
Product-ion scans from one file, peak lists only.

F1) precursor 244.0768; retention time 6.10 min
strong (>30%): 107.9670

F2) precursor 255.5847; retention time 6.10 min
strong (>30%): 147.0806
weak (<5%): 119.0857 148.0839

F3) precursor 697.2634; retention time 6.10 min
strong (>30%): 147.0806
medium (5-30%): 349.1352
weak (<5%): 119.0856

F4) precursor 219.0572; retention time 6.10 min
strong (>30%): 219.0573
medium (5-30%): 159.0208
weak (<5%): 201.0467

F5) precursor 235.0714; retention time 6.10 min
strong (>30%): 147.0807 217.0417

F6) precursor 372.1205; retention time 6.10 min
strong (>30%): 372.1207
medium (5-30%): 60.0446 88.0758 328.3210
weak (<5%): 147.0806 148.0839 310.3105

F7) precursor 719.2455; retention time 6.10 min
strong (>30%): 371.1171
weak (<5%): 719.2449

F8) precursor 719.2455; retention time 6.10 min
strong (>30%): 371.1171
weak (<5%): 578.5223 719.2457

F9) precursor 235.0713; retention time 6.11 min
strong (>30%): 147.0806
medium (5-30%): 119.0857 148.0838 165.0912
weak (<5%): 121.1012 219.0571 235.0713

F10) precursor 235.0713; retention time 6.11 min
strong (>30%): 147.0806 217.0415
medium (5-30%): 119.0856

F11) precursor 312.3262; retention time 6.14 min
strong (>30%): 312.3262
medium (5-30%): 294.3157
weak (<5%): 81.0700 95.0856

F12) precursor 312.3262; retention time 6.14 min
strong (>30%): 312.3261

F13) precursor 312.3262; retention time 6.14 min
strong (>30%): 312.3262
medium (5-30%): 294.3158
weak (<5%): 81.0700 95.0856

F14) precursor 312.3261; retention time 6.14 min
strong (>30%): 312.3261
medium (5-30%): 294.3158
weak (<5%): 81.0700 95.0856

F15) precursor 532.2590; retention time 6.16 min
strong (>30%): 396.1337 532.2590
medium (5-30%): 351.0758

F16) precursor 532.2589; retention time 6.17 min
strong (>30%): 532.2589

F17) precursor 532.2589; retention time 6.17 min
strong (>30%): 396.1338 532.2592
medium (5-30%): 351.0760

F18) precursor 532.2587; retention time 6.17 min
strong (>30%): 396.1337 532.2590
medium (5-30%): 351.0757

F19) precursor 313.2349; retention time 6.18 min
strong (>30%): 313.2350
medium (5-30%): 313.3660

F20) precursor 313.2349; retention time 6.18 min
strong (>30%): 313.2351
medium (5-30%): 313.3276

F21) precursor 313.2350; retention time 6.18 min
strong (>30%): 313.2350

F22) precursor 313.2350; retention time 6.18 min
strong (>30%): 313.2351
medium (5-30%): 313.3661

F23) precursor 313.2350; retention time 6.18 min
strong (>30%): 313.2353
medium (5-30%): 313.3274

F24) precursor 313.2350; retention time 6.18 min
strong (>30%): 313.2348

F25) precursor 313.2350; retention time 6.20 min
strong (>30%): 313.2350
medium (5-30%): 313.3661

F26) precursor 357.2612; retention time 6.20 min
strong (>30%): 357.2613

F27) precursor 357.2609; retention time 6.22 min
strong (>30%): 357.2610

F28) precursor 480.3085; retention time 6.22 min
strong (>30%): 480.3086

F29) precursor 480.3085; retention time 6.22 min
strong (>30%): 339.2895
medium (5-30%): 69.0700 480.3085
weak (<5%): 81.0700 83.0856 95.0856 97.1012

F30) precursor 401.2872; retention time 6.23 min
strong (>30%): 401.2875

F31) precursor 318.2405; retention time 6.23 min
strong (>30%): 318.2405

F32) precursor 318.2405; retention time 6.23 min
strong (>30%): 318.2404

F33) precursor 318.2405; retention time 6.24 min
strong (>30%): 318.2405

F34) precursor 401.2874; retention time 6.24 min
strong (>30%): 401.2876

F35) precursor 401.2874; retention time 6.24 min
strong (>30%): 401.2876

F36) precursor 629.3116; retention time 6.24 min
strong (>30%): 629.3117

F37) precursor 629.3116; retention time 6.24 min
strong (>30%): 493.1865 629.3118
medium (5-30%): 246.0739 404.1387 448.1286
weak (<5%): 202.0841 247.1421 359.0806 361.0602 420.1322

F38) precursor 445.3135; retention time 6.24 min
strong (>30%): 445.3137

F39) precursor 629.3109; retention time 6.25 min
strong (>30%): 493.1860 629.3112
medium (5-30%): 404.1382 448.1282
weak (<5%): 202.0839 246.0737 247.1416 361.0600

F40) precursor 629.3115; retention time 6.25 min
strong (>30%): 493.1866 629.3119
medium (5-30%): 404.1390 448.1287
weak (<5%): 202.0840 246.0740 361.0603

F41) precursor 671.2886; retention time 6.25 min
strong (>30%): 671.2891

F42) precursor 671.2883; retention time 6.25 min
strong (>30%): 671.2890

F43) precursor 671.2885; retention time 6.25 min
strong (>30%): 671.2883

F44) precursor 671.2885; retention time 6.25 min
strong (>30%): 671.2892

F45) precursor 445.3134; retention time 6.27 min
strong (>30%): 445.3136

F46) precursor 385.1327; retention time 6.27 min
strong (>30%): 385.1326

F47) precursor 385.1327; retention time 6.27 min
strong (>30%): 385.1328
weak (<5%): 161.0962

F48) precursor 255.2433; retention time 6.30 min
strong (>30%): 220.1124 255.2433
medium (5-30%): 221.1157

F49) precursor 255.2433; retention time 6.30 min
strong (>30%): 130.1593 255.2434
medium (5-30%): 57.0702 156.1385
weak (<5%): 74.0965

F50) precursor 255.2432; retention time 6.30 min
strong (>30%): 130.1592 255.2432
medium (5-30%): 57.0701 156.1385
weak (<5%): 74.0965

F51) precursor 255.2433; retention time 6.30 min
strong (>30%): 130.1592 255.2433
medium (5-30%): 57.0701 156.1385
weak (<5%): 74.0965

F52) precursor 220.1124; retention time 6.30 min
strong (>30%): 220.1124
medium (5-30%): 92.0496 142.0654
weak (<5%): 115.0543 128.0621 143.0730 205.0889

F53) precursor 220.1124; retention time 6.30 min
strong (>30%): 220.1123
medium (5-30%): 92.0496 142.0654
weak (<5%): 115.0543 128.0621 143.0730 205.0889

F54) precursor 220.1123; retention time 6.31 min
strong (>30%): 220.1123

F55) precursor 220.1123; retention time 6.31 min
strong (>30%): 220.1122
medium (5-30%): 92.0495 142.0653
weak (<5%): 115.0543 128.0621 143.0730 205.0889

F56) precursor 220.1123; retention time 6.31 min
strong (>30%): 220.1122

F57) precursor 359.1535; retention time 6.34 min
strong (>30%): 359.1554
medium (5-30%): 359.1195

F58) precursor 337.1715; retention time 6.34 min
strong (>30%): 337.1721
medium (5-30%): 219.0572

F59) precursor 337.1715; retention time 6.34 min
strong (>30%): 337.1721
medium (5-30%): 219.0572

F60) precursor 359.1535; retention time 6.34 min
strong (>30%): 337.1717 359.1535
medium (5-30%): 338.1750
